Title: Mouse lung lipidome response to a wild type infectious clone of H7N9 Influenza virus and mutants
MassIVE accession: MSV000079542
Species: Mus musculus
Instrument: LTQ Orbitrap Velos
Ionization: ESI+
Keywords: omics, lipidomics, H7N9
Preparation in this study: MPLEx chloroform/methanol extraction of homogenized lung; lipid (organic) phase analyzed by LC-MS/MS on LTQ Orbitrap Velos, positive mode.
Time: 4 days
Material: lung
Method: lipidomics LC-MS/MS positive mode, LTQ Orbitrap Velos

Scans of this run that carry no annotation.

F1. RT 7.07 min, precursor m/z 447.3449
(85.0860 16)
(99.0977 14)
(141.0928 45)
(149.0046 5)
(155.1159 2)
(289.0833 58)
(289.8551 4)
(307.2257 29)
(342.9062 3)
(357.1590 3)
(371.2527 3)
(384.2921 8)
(387.2667 4)
(389.4135 4)
(391.1588 46)
(392.0854 3)
(401.3754 3)
(402.3143 7)
(429.3602 17)
(431.0378 100)
(431.7120 3)

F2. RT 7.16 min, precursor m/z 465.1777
(259.0248 4)
(331.1222 3)
(377.0451 3)
(387.1617 65)
(409.1003 49)
(409.8104 2)
(420.3335 2)
(433.1590 100)
(434.0828 3)
(446.3512 4)
(447.3040 5)
(448.1056 5)

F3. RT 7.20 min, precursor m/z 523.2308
(113.1358 8)
(123.0341 14)
(171.0253 9)
(281.0517 13)
(295.1412 9)
(329.1832 8)
(389.8551 9)
(392.3943 13)
(399.2704 9)
(449.2111 11)
(460.2474 14)
(462.3868 12)
(463.2059 34)
(464.4989 18)
(465.2878 98)
(478.3135 22)
(481.2285 9)
(487.4483 19)
(504.3203 99)
(505.2586 100)
(506.0798 8)
(514.5504 17)

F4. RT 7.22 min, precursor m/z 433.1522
(159.0720 2)
(215.0877 9)
(223.1113 8)
(244.9683 11)
(271.2233 4)
(279.0566 25)
(321.0101 40)
(322.9085 6)
(335.1559 24)
(377.0823 100)
(387.1664 18)
(388.1945 20)
(415.2844 4)
(416.2529 2)

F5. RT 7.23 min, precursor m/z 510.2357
(321.0280 2)
(331.1292 47)
(369.1810 8)
(377.0898 24)
(387.1917 69)
(409.1159 23)
(433.1519 100)
(447.1676 2)
(465.1779 69)

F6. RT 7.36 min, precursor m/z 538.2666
(281.0279 8)
(282.0751 4)
(282.9675 10)
(397.4179 2)
(465.2033 30)
(475.3723 3)
(477.5640 2)
(493.3208 6)
(504.2062 3)
(505.1204 42)
(520.4602 18)
(521.1514 100)
(521.7826 5)

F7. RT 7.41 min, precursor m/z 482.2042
(187.1150 3)
(308.3438 4)
(339.1847 4)
(342.1324 4)
(383.2675 5)
(397.1518 4)
(401.2763 3)
(408.3535 7)
(418.4772 3)
(419.4637 15)
(420.9053 5)
(421.8712 7)
(423.0087 6)
(426.2886 3)
(437.3019 50)
(438.1137 4)
(439.2513 9)
(446.0392 4)
(448.3511 3)
(464.1738 50)
(465.2060 100)
(473.4292 3)

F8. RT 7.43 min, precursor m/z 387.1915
(175.0145 11)
(176.0176 5)
(231.0764 5)
(232.0802 5)
(275.0667 5)
(276.0696 8)
(331.1289 25)
(332.1324 100)

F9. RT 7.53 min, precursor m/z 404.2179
(127.1160 6)
(137.0941 6)
(139.1126 7)
(183.1363 7)
(238.8542 7)
(241.2951 10)
(281.2767 10)
(285.3282 6)
(299.3520 7)
(301.3123 10)
(307.1761 7)
(323.2263 12)
(325.3106 11)
(327.2807 8)
(341.2332 100)
(344.0674 18)
(359.1414 61)
(368.4014 7)
(369.3191 7)
(386.2574 52)
(387.3580 54)
(395.8350 7)

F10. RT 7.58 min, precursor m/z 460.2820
(295.1772 2)
(379.3307 4)
(387.2907 6)
(397.3111 14)
(402.2397 3)
(404.3561 3)
(415.2283 100)
(425.3900 3)
(442.3311 17)
(443.3436 6)

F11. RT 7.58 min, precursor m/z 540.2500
(313.1186 5)
(369.1811 17)
(439.1260 36)
(495.1880 100)

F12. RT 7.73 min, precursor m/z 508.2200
(122.0524 16)
(206.9664 3)
(229.1410 3)
(259.1032 3)
(335.3217 4)
(377.1448 3)
(411.2588 3)
(419.0119 5)
(421.3193 26)
(427.3052 4)
(436.9795 3)
(445.3045 18)
(446.4754 3)
(448.3264 4)
(449.3936 5)
(463.1463 100)
(464.4087 9)
(465.2929 5)
(472.4473 4)
(489.3214 4)
(490.3240 34)
(491.2612 8)

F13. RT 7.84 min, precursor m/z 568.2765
(427.3181 2)
(461.5199 3)
(463.2559 3)
(465.3024 4)
(466.2579 2)
(469.5602 3)
(477.3829 3)
(479.3963 2)
(481.3348 3)
(487.5323 5)
(495.2527 100)
(505.4236 5)
(507.2570 2)
(508.1931 6)
(509.0546 3)
(510.3691 7)
(520.2651 2)
(523.2836 15)
(524.3208 4)
(530.7151 3)
(550.2870 22)
(560.2177 3)

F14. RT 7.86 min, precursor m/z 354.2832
(103.0676 100)
(175.0706 63)
(266.9930 3)
(309.2077 5)
(336.3092 13)
(337.2285 33)

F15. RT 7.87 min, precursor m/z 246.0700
(158.0213 7)
(186.0525 13)
(201.0157 9)
(203.0312 100)
(246.0733 64)

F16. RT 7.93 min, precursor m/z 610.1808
(128.1062 4)
(146.1167 3)
(149.0440 20)
(167.0547 3)
(221.0830 33)
(225.0412 3)
(239.0936 14)
(266.9972 5)
(281.0494 17)
(285.0079 39)
(299.0600 24)
(326.9631 2)
(344.9740 7)
(355.0677 100)
(400.9825 13)
(415.0347 10)
(418.9932 7)
(425.3239 8)

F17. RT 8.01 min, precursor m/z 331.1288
(83.1013 10)
(101.0911 4)
(174.9935 60)
(181.0448 5)
(185.1314 2)
(227.0836 6)
(231.0670 41)
(252.9604 18)
(255.0383 10)
(270.2542 3)
(271.2377 8)
(275.0667 100)
(286.2470 5)
(299.2878 2)
(313.2271 18)
(314.2408 3)

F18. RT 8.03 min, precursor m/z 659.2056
(194.9683 100)
(290.2684 5)
(375.3245 5)
(384.3416 3)
(402.9997 3)
(450.2147 3)
(465.2197 33)
(466.0354 5)
(473.4040 5)
(474.4014 3)
(549.7147 3)
(560.5076 4)
(561.4636 11)
(570.8890 5)
(577.5145 6)
(578.5575 4)
(599.5519 11)
(613.6464 9)
(616.2600 11)
(640.8971 10)
(641.5977 25)
(642.4921 3)

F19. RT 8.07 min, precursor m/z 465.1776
(255.1222 3)
(331.0740 5)
(369.2365 3)
(377.1135 3)
(387.1904 74)
(408.1479 3)
(409.0936 37)
(433.1364 100)
(433.7524 5)
(446.3498 4)
(447.2741 10)
(448.1176 7)

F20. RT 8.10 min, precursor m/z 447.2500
(99.0853 5)
(141.0703 57)
(149.0150 6)
(220.2201 3)
(273.1883 45)
(273.9985 3)
(289.1178 65)
(307.2375 32)
(311.2373 22)
(343.1341 6)
(349.2412 4)
(383.2805 3)
(384.4208 7)
(387.0993 4)
(391.1307 13)
(402.4153 10)
(411.4219 3)
(412.4378 3)
(428.8035 8)
(429.4827 24)
(430.2995 10)
(431.1263 100)

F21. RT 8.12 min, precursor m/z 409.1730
(177.0678 7)
(197.1638 6)
(221.1759 8)
(239.2964 6)
(279.1571 6)
(290.2990 6)
(331.1549 17)
(335.1294 11)
(346.2918 11)
(349.0470 16)
(350.1838 6)
(351.1885 10)
(352.1338 9)
(353.2338 25)
(363.7713 36)
(365.2522 14)
(373.2162 26)
(374.3835 10)
(377.1029 12)
(391.2458 100)
(392.1870 16)
(394.1892 6)

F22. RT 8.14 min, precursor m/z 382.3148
(103.0265 100)
(123.1590 3)
(175.0493 64)
(180.2115 3)
(194.0829 4)
(224.1175 3)
(266.0706 3)
(292.1508 4)
(294.1619 4)
(303.3255 4)
(308.3187 3)
(319.1970 5)
(322.0728 6)
(322.9169 5)
(324.1837 6)
(326.2140 3)
(332.1810 4)
(337.2680 45)
(339.1641 4)
(347.2048 4)
(364.2643 36)
(365.2508 24)

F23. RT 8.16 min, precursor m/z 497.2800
(184.1606 8)
(211.0429 4)
(297.2265 4)
(311.1397 4)
(370.1160 6)
(371.3185 7)
(376.2897 4)
(417.9847 5)
(434.3796 10)
(437.2188 5)
(438.1629 5)
(440.1379 38)
(441.1339 100)
(442.2315 8)
(447.1289 6)
(451.3521 14)
(452.3874 26)
(454.8081 4)
(461.1358 4)
(465.3841 9)
(479.2789 32)
(480.3229 18)

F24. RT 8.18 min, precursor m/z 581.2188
(194.9605 100)
(250.0921 3)
(396.1740 4)
(405.7222 5)
(407.2816 3)
(410.2624 5)
(423.2711 3)
(452.2429 15)
(459.9211 2)
(476.3981 3)
(478.3089 4)
(483.5323 16)
(496.1568 3)
(497.2868 6)
(507.6187 6)
(521.3511 3)
(522.7884 4)
(523.4998 3)
(527.2142 5)
(536.3409 19)
(551.4306 3)
(563.2122 33)

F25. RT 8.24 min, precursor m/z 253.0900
(109.1399 2)
(111.0016 3)
(125.1401 3)
(135.1184 3)
(137.1486 3)
(141.1144 2)
(151.0566 4)
(167.2082 2)
(169.0627 2)
(183.1817 4)
(193.1503 8)
(195.0241 23)
(195.9214 2)
(197.1253 3)
(199.2027 2)
(207.1646 13)
(208.1359 4)
(209.0974 4)
(211.0840 28)
(217.2012 21)
(225.2152 7)
(235.1620 100)

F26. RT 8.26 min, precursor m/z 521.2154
(135.0720 13)
(195.0776 12)
(303.2635 39)
(388.1829 11)
(400.3920 20)
(407.2672 10)
(408.8245 14)
(441.5358 11)
(447.3072 77)
(448.3101 69)
(453.3552 18)
(458.1378 25)
(459.0374 13)
(461.1216 29)
(461.9557 10)
(463.2581 12)
(465.1856 41)
(476.3729 10)
(502.7652 46)
(503.4716 100)
(504.4070 39)
(505.2805 14)

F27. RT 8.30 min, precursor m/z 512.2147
(195.1791 3)
(265.1800 3)
(287.9837 3)
(301.3739 3)
(379.4537 2)
(391.1233 3)
(407.2257 4)
(413.4856 2)
(431.3949 9)
(436.4451 3)
(448.4433 5)
(449.3497 20)
(452.3348 7)
(453.3722 9)
(454.4024 2)
(466.3686 9)
(467.3815 36)
(477.4315 6)
(480.3025 3)
(494.1793 30)
(495.3911 100)
(496.1700 5)

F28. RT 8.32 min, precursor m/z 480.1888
(221.0653 6)
(282.7766 7)
(307.1597 9)
(337.4102 6)
(339.3971 19)
(340.0488 7)
(349.1432 9)
(350.2843 20)
(359.1681 22)
(403.7221 10)
(406.3106 6)
(417.2339 34)
(420.1469 12)
(425.1332 9)
(434.4196 6)
(435.3850 47)
(444.2242 16)
(445.4766 7)
(450.8140 10)
(462.3013 86)
(463.2669 100)
(471.8636 29)

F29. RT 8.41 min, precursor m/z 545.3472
(283.2388 20)
(296.1688 10)
(394.1274 11)
(410.2830 10)
(425.6546 9)
(438.4961 24)
(441.3022 15)
(447.3000 15)
(464.3691 11)
(482.3448 34)
(484.4204 15)
(485.3360 12)
(486.8334 22)
(487.5280 10)
(489.3210 10)
(500.4559 36)
(501.6793 10)
(502.3548 16)
(510.3995 22)
(527.3268 100)
(528.4337 43)
(545.3431 13)

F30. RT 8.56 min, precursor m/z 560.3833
(285.2701 10)
(297.1648 8)
(361.2479 8)
(403.3398 9)
(414.0002 10)
(420.3523 10)
(430.1693 8)
(431.1824 8)
(439.3615 10)
(461.3999 17)
(479.3515 32)
(487.3367 19)
(489.8502 12)
(497.4050 46)
(500.2111 13)
(501.2343 9)
(502.2994 10)
(515.4374 34)
(525.4849 36)
(528.2382 13)
(542.3441 100)
(543.4965 57)

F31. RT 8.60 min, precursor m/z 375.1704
(263.0455 48)
(319.1081 100)
(375.1706 51)

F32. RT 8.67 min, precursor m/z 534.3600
(288.9086 9)
(300.9080 5)
(304.9027 9)
(306.9172 5)
(317.9105 7)
(322.9138 15)
(347.9202 22)
(375.1732 8)
(376.1731 50)
(377.1762 58)
(415.8551 13)
(431.2328 4)
(432.2356 41)
(433.2386 100)
(433.8652 7)
(474.8680 85)
(475.8658 4)
(488.2982 7)
(489.3009 66)
(492.8781 39)
(493.8811 4)
(534.3584 24)

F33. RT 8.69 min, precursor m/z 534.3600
(432.2991 12)
(433.2730 20)
(487.4195 3)
(488.3896 36)
(489.3399 100)
(490.0227 4)

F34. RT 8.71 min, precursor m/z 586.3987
(341.3296 6)
(405.3547 6)
(421.3111 6)
(431.3196 13)
(469.6584 7)
(487.3232 100)
(498.4242 6)
(501.1693 15)
(505.5965 6)
(523.3744 25)
(525.4150 5)
(526.3166 25)
(528.4487 7)
(540.6805 11)
(541.4761 34)
(543.0179 6)
(545.1525 6)
(566.1996 6)
(568.3043 44)
(569.4630 45)
(577.3251 8)
(578.1387 6)

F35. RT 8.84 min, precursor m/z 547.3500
(176.9446 4)
(361.2670 3)
(362.2864 12)
(371.2756 6)
(381.1877 3)
(432.3117 7)
(442.4164 7)
(447.2921 9)
(448.3268 12)
(455.1826 7)
(463.1201 3)
(471.1617 7)
(484.5313 3)
(487.2979 45)
(488.3684 25)
(489.3641 8)
(502.2516 59)
(503.3606 5)
(511.3873 4)
(515.2518 21)
(529.3344 65)
(530.3937 100)

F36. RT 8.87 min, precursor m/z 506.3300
(99.0438 4)
(150.9902 3)
(155.0098 6)
(195.0017 5)
(263.0468 5)
(319.1093 5)
(320.1100 9)
(321.1096 9)
(375.1705 9)
(376.1731 69)
(377.1762 100)
(432.2329 8)
(433.2390 49)
(473.7418 5)
(489.3031 12)

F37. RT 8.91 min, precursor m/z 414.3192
(85.0969 10)
(95.0732 7)
(97.1148 11)
(109.1385 9)
(123.1490 13)
(137.1813 10)
(145.0212 31)
(147.0753 5)
(175.1832 5)
(193.2489 31)
(211.1656 90)
(217.1855 24)
(235.2721 15)
(253.1606 5)
(313.3199 5)
(337.2134 18)
(351.3901 12)
(355.2567 64)
(356.2849 4)
(369.2188 100)
(396.3022 15)
(397.3224 16)

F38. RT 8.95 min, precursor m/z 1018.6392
(327.7552 4)
(521.2010 11)
(531.3690 100)
(532.3538 43)
(699.1603 7)
(728.5660 6)
(782.5386 4)
(797.2139 3)
(815.7111 3)
(825.4728 3)
(834.7723 8)
(897.8005 6)
(899.3110 7)
(924.4611 9)
(942.4067 4)
(958.8533 8)
(961.6660 6)
(963.1984 5)
(980.7944 5)
(1000.7031 10)
(1016.6992 5)
(1018.6542 36)

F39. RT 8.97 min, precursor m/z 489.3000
(319.1083 2)
(320.1126 6)
(321.1126 5)
(375.1680 12)
(376.1737 64)
(377.1766 100)
(432.2380 9)
(433.2395 31)

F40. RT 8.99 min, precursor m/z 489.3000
(376.2319 7)
(377.2057 11)
(431.2600 3)
(432.3295 28)
(433.3048 100)

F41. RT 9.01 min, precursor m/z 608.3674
(165.1154 11)
(267.3181 12)
(332.1603 12)
(342.2439 10)
(409.4145 8)
(423.3952 15)
(452.2175 12)
(461.7522 10)
(490.4855 11)
(501.9523 11)
(507.1097 24)
(510.5421 41)
(521.4833 14)
(541.8914 12)
(545.4639 14)
(548.9969 12)
(552.3337 50)
(563.1821 70)
(581.4321 9)
(590.4708 75)
(591.4407 100)
(599.5762 15)

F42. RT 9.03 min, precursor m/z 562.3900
(151.1529 4)
(313.2830 3)
(315.1673 5)
(369.4173 3)
(375.1617 4)
(431.2348 9)
(432.3566 8)
(440.9533 4)
(457.3534 4)
(461.4317 4)
(474.8401 7)
(487.3235 100)
(488.3752 5)
(499.4010 16)
(502.3788 8)
(504.2890 4)
(517.2772 46)
(518.2835 7)
(532.4733 5)
(544.1678 10)
(545.2662 20)
(554.0952 7)

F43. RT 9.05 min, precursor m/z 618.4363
(131.0511 5)
(132.0402 51)
(339.1843 5)
(341.1203 5)
(447.3232 11)
(487.3160 7)
(497.1680 6)
(519.3203 10)
(520.4373 7)
(529.7253 4)
(537.2512 4)
(545.2850 15)
(546.4417 18)
(555.5563 6)
(558.3023 5)
(559.4260 14)
(560.3682 63)
(573.4072 100)
(582.4216 8)
(583.4977 19)
(600.4071 57)
(601.3818 25)

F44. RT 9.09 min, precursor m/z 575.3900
(135.0920 5)
(165.0442 7)
(319.3478 6)
(369.2620 6)
(404.3083 9)
(431.3853 6)
(432.3359 8)
(461.4863 7)
(477.2684 12)
(487.3756 37)
(488.4067 100)
(489.0509 7)
(501.5903 11)
(502.4050 8)
(512.4835 10)
(515.4585 11)
(517.1603 9)
(529.4264 17)
(530.4199 56)
(533.4073 8)
(557.4642 31)
(558.4147 7)

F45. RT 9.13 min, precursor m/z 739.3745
(253.0325 14)
(298.7142 10)
(519.7714 10)
(531.8793 10)
(545.4653 30)
(554.4725 59)
(580.3984 11)
(583.4052 11)
(588.0577 11)
(641.4409 61)
(645.4249 16)
(647.1885 14)
(652.3528 13)
(654.3260 13)
(677.2360 11)
(679.4691 14)
(681.4987 10)
(682.4800 15)
(695.6029 12)
(696.2939 17)
(721.5364 100)
(722.3878 21)

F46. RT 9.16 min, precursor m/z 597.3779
(207.0418 14)
(221.8464 15)
(335.1663 15)
(354.8600 20)
(356.2106 36)
(389.1151 14)
(394.2925 13)
(454.3936 15)
(467.7466 15)
(476.3908 15)
(478.4379 14)
(492.6535 11)
(493.5782 19)
(534.4395 26)
(537.3503 16)
(541.1687 25)
(552.3588 48)
(553.3961 25)
(556.3921 16)
(561.1155 16)
(579.3202 100)
(580.3333 39)

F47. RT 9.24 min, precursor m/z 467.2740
(183.9962 13)
(197.1155 4)
(229.0041 3)
(299.2153 4)
(313.2734 4)
(369.2589 4)
(387.2499 3)
(389.2767 5)
(396.4053 3)
(404.2660 7)
(409.1600 6)
(411.3589 6)
(412.1964 4)
(421.3672 7)
(422.3500 10)
(424.2803 4)
(431.3028 7)
(448.4485 3)
(449.2920 100)
(450.2380 28)
(450.9768 5)
(459.0453 9)

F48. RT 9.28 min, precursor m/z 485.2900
(225.2387 9)
(226.0984 4)
(309.1575 5)
(335.2140 5)
(355.3053 9)
(359.2453 19)
(360.2488 5)
(373.2902 6)
(395.2230 9)
(396.2144 60)
(396.9882 7)
(422.2800 26)
(428.1444 6)
(429.3054 20)
(440.1740 19)
(441.1838 18)
(443.7216 6)
(467.3318 39)
(468.3054 100)
(476.8291 6)
(477.4643 6)
(483.1486 6)

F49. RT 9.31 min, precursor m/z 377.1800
(119.0850 3)
(263.0456 13)
(264.0489 42)
(265.0513 45)
(284.2918 3)
(319.1085 5)
(320.1115 41)
(321.1140 100)
(377.1777 52)

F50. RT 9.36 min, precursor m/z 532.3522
(319.1079 4)
(375.1700 100)
(431.2324 77)
(487.2946 28)
(532.3515 4)

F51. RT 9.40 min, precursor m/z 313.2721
(81.0905 27)
(91.1215 30)
(95.0627 29)
(109.1008 27)
(111.1319 12)
(123.0899 24)
(129.1159 12)
(137.1751 19)
(149.0121 34)
(165.1554 10)
(183.0882 21)
(201.0994 11)
(205.0052 100)
(213.0786 9)
(221.2413 18)
(225.2202 9)
(239.2157 86)
(253.1612 68)
(257.1820 81)
(267.2613 16)
(271.2717 30)
(295.3029 83)

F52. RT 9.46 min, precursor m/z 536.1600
(147.0649 3)
(149.0440 35)
(167.0547 8)
(221.0825 8)
(223.0619 9)
(225.0417 3)
(239.0923 4)
(281.0496 73)
(299.0602 100)
(341.0160 9)
(344.9739 9)
(359.0262 13)
(377.1761 5)
(378.1793 6)
(415.0344 55)
(433.2364 4)
(434.2423 9)
(435.2412 5)
(476.8713 7)
(490.3022 8)
(491.3054 6)
(503.1036 10)

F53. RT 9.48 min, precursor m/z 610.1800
(149.0441 8)
(167.0546 2)
(221.0831 20)
(239.0935 10)
(281.0498 10)
(285.0080 12)
(299.0602 13)
(344.9741 2)
(355.0679 100)
(400.9825 7)
(415.0346 11)
(418.9929 4)
(425.3239 8)
(481.1719 7)
(489.0519 4)

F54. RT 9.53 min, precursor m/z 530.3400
(313.2753 7)
(359.2523 3)
(389.3365 2)
(437.2635 2)
(438.2581 11)
(449.2754 32)
(467.2408 100)
(485.2744 69)
(487.3632 2)
(512.3329 8)
(513.3648 3)

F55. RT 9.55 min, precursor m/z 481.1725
(95.0850 3)
(112.9993 9)
(165.0303 22)
(175.0142 6)
(181.0247 21)
(184.0723 5)
(189.0300 5)
(195.0405 100)
(213.0517 2)
(227.0468 4)
(231.0745 5)
(245.0915 4)
(254.0511 3)
(257.0544 4)
(283.1086 7)
(313.1182 23)
(331.1318 3)
(369.0483 17)
(369.1814 15)
(425.1103 63)
(481.1718 5)

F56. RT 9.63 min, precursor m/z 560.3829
(222.1530 18)
(240.0551 36)
(243.1390 20)
(246.1475 31)
(247.1837 30)
(343.3071 19)
(353.2357 21)
(354.1916 17)
(417.1776 23)
(439.0516 38)
(443.2469 42)
(449.2905 44)
(461.3780 94)
(479.3037 19)
(485.5170 27)
(487.3224 20)
(497.3077 51)
(502.9032 65)
(512.0120 27)
(515.3152 69)
(525.3702 24)
(542.4733 100)

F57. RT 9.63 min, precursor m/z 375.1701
(263.0455 50)
(319.1080 100)
(375.1705 50)

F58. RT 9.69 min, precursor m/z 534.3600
(127.9757 3)
(158.1597 4)
(204.2307 4)
(288.9086 8)
(306.9194 4)
(320.1089 6)
(322.9138 5)
(340.2861 4)
(347.9202 12)
(375.1665 20)
(375.3049 4)
(376.1733 81)
(377.1768 100)
(432.2358 44)
(433.2389 98)
(474.8675 34)
(488.2988 9)
(489.3008 44)
(492.8790 14)
(534.3550 6)

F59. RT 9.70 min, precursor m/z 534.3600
(431.2574 3)
(432.2793 15)
(433.2716 21)
(487.3508 5)
(488.3945 50)
(489.3794 100)

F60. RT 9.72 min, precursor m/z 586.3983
(191.0888 3)
(315.1877 4)
(327.2771 3)
(361.3715 4)
(362.4191 5)
(379.7232 3)
(387.3199 3)
(431.2752 12)
(453.0325 5)
(487.3310 100)
(488.4314 6)
(505.4106 11)
(512.5121 5)
(523.5519 22)
(526.3279 27)
(527.3876 6)
(529.1681 5)
(541.4055 9)
(545.3586 12)
(553.4758 6)
(568.4148 16)
(569.4224 30)
